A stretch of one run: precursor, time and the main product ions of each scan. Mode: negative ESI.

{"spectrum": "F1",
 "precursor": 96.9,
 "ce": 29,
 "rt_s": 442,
 "ions": [[52.7,3],[96.6,100]]}

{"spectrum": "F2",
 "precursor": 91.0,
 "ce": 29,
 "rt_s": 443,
 "ions": [[88.9,2],[90.8,100]]}

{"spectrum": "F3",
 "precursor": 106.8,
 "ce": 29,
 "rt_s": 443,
 "ions": [[60.7,1],[72.8,1],[75.8,1],[78.0,3],[85.9,1],[106.8,100]]}

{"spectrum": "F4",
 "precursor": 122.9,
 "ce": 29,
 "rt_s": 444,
 "ions": [[78.0,7],[93.0,2],[93.9,5],[103.7,5],[104.8,9],[122.9,100]]}

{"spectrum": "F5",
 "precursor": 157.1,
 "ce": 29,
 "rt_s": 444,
 "ions": [[110.9,1],[112.2,2],[113.0,3],[128.9,1],[139.1,4],[140.0,1],[156.9,100]]}

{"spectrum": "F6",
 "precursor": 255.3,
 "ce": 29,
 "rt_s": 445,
 "ions": [[95.1,2],[96.7,2],[112.9,8],[165.1,5],[166.8,2],[170.9,2],[175.3,2],[181.5,1],[184.1,4],[191.0,5],[195.0,10],[199.2,2],[207.8,1],[209.0,2],[209.8,3],[211.0,7],[212.1,1],[213.0,11],[225.9,2],[227.0,4],[227.9,4],[230.8,16],[232.8,8],[237.2,37],[238.1,7],[239.3,2],[240.8,4],[242.0,6],[246.8,3],[255.2,100]]}

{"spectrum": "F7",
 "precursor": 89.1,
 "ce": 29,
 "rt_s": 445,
 "ions": [[87.7,4],[88.7,100]]}

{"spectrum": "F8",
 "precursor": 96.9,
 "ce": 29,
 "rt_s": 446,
 "ions": [[52.7,3],[96.7,100]]}

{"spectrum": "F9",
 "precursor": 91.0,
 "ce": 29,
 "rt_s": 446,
 "ions": [[88.9,2],[90.7,100]]}

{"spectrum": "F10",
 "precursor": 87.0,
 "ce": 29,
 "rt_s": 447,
 "ions": [[86.0,17],[86.8,100]]}

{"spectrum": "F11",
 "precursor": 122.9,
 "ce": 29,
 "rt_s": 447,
 "ions": [[77.8,11],[78.9,1],[93.4,4],[94.8,5],[103.9,5],[104.8,10],[105.5,2],[122.9,100]]}

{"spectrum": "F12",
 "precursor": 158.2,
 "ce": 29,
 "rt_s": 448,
 "ions": [[97.0,1],[110.9,1],[111.9,1],[112.9,3],[127.0,1],[129.0,1],[138.9,3],[141.0,1],[158.1,100]]}

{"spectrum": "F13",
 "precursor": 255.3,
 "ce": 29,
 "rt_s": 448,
 "ions": [[125.1,8],[141.2,6],[152.9,2],[155.3,5],[181.0,4],[182.9,2],[192.2,2],[193.2,4],[194.2,3],[209.1,2],[210.1,2],[210.9,3],[213.0,16],[223.0,1],[225.0,3],[229.0,3],[230.8,11],[234.2,3],[235.9,2],[237.1,34],[238.1,9],[241.1,11],[241.9,1],[245.0,2],[255.2,100]]}

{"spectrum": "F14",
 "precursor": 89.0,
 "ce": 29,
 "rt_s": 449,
 "ions": [[58.9,1],[88.7,100]]}

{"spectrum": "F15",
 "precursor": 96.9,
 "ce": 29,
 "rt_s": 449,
 "ions": [[52.8,3],[96.7,100]]}

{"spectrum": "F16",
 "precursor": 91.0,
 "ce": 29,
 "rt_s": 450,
 "ions": [[88.9,1],[90.8,100]]}

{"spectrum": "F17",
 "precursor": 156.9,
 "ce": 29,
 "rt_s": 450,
 "ions": [[112.9,5],[114.9,1],[129.0,1],[139.0,4],[156.9,100]]}

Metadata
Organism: Nicotiana tabacum
Preparation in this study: Lyophilized leaf (6 mg) extracted in methanol with recovery standards on a MicroLab STAR system; split for LC and GC. LC-MS on Thermo LTQ in positive and negative ion modes.
Method: LC-MS negative ion mode, Thermo LTQ
Strain: White Burley
Material: leaf
Project: M-CMV infected Nicotiana tabacum
